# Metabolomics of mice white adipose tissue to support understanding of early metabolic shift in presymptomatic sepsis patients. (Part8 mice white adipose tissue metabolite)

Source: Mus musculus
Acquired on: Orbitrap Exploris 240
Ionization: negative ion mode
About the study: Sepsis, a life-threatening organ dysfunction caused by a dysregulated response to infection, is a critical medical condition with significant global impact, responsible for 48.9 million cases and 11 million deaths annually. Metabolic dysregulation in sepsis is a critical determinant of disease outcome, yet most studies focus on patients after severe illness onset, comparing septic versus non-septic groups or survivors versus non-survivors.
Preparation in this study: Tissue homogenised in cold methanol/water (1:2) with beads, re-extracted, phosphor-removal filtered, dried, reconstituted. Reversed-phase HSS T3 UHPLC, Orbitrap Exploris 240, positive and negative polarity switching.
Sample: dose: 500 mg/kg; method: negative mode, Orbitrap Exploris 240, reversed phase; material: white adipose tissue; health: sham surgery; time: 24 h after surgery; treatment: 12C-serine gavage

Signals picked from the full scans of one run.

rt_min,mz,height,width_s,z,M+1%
4.85,255.861,2.8e4,31,-,-
4.85,130.936,2.8e4,11,-,-
4.85,235.943,2.6e4,6,-,-
4.87,242.887,8.1e4,25,-,-
4.88,295.882,4.2e4,25,-,-
4.88,126.874,4.0e4,26,-,-
4.88,101.934,3.4e4,7,-,-
4.88,179.842,3.3e4,12,-,-
4.88,162.934,2.7e4,181,-,-
4.89,195.811,1.2e5,16,-,-
4.89,165.844,9.1e4,26,-,-
4.89,185.875,4.4e4,19,-,-
4.89,216.870,3.8e4,25,-,-
4.89,232.859,3.2e4,19,-,-
4.90,275.880,7.3e4,77,-,-
4.94,157.899,5.0e4,14,-,-
4.95,201.889,9.6e4,21,-,-
4.95,122.894,6.7e4,26,-,-
4.95,230.843,6.6e4,25,-,-
4.95,119.908,6.6e4,4,-,-
4.95,171.879,6.0e4,18,-,-
4.95,199.805,5.9e4,12,-,-
4.95,240.872,5.6e4,26,-,-
4.95,227.905,5.5e4,24,-,-
4.95,279.906,5.2e4,19,-,-
4.95,134.895,2.7e4,10,-,-
4.96,197.808,1.2e5,25,-,-
4.96,85.947,5.8e4,5,-,-
4.96,115.921,3.1e4,4,-,-
4.98,228.846,9.4e4,26,-,-
4.98,203.886,5.1e4,17,-,-
4.98,203.844,3.7e4,24,-,-
4.98,247.885,2.7e4,41,-,-
5.00,237.933,5.5e4,26,-,-
5.05,366.998,4.6e4,3,-,-
5.05,228.960,3.1e4,24,-,-
5.06,427.915,9.3e4,3,-,-
5.06,429.912,9.0e4,3,-,-
5.06,303.050,7.8e4,3,-,-
5.06,335.061,7.0e4,3,-,-
5.06,414.945,6.6e4,3,-,-
5.06,512.929,6.6e4,3,-,-
5.06,395.932,5.9e4,3,-,-
5.06,469.955,5.0e4,3,-,-
5.06,383.042,4.6e4,3,-,-
5.06,511.920,3.9e4,3,-,-
5.06,479.983,3.4e4,3,-,-
5.06,410.001,3.1e4,3,-,-
5.07,256.955,9.7e4,63,-,-
5.10,229.902,4.0e4,26,-,-
5.12,257.914,7.7e4,248,-,-
5.13,176.979,2.9e4,26,-,-
5.14,216.870,3.1e4,6,-,-
5.15,420.841,3.4e4,25,-,-
5.19,521.774,5.5e4,26,-,-
5.19,340.854,3.6e4,81,-,-
5.20,219.951,3.0e4,47,-,-
5.21,657.717,3.1e4,10,-,-
5.22,171.879,4.8e4,26,-,-
5.22,159.897,3.2e4,26,-,-
5.22,646.687,3.1e4,9,-,-
5.23,201.889,1.2e5,25,-,-
5.23,144.923,1.1e5,21,-,-
5.23,293.885,1.0e5,25,-,-
5.23,228.846,1.0e5,26,-,-
5.23,242.887,8.0e4,26,-,-
5.23,230.843,6.3e4,26,-,-
5.23,279.906,6.1e4,26,-,-
5.23,119.908,6.1e4,4,-,-
5.23,143.884,6.0e4,26,-,-
5.23,285.853,5.4e4,13,-,-
5.23,199.805,4.6e4,16,-,-
5.23,145.881,4.5e4,26,-,-
5.23,375.843,3.6e4,26,-,-
5.23,210.879,3.6e4,14,-,-
5.23,232.859,3.3e4,24,-,-
5.23,255.861,2.8e4,9,-,-
5.25,197.808,1.2e5,26,-,-
5.25,213.873,1.2e5,26,-,-
5.25,133.907,9.3e4,4,-,-
5.25,165.844,7.6e4,26,-,-
5.25,283.856,7.0e4,25,-,-
5.26,255.822,8.9e4,74,-,-
5.26,257.819,8.1e4,75,-,-
5.26,265.851,7.3e4,65,-,-
5.26,242.852,3.4e4,57,-,-
5.26,230.874,2.6e4,77,-,-
5.28,227.879,2.9e4,27,-,-
5.30,252.916,9.4e4,26,-,-
5.32,320.886,8.1e4,56,-,-
5.32,724.702,3.1e4,25,-,-
5.33,328.828,7.9e4,26,-,-
5.33,334.864,5.4e4,15,-,-
5.33,188.933,5.2e4,37,-,-
5.33,214.880,2.8e4,23,-,-
5.34,494.790,8.8e4,90,1,28
5.34,283.068,8.4e4,3,-,-
5.34,298.835,3.9e4,23,-,-
5.34,155.897,3.0e4,16,-,-
5.34,599.718,2.8e4,14,-,-
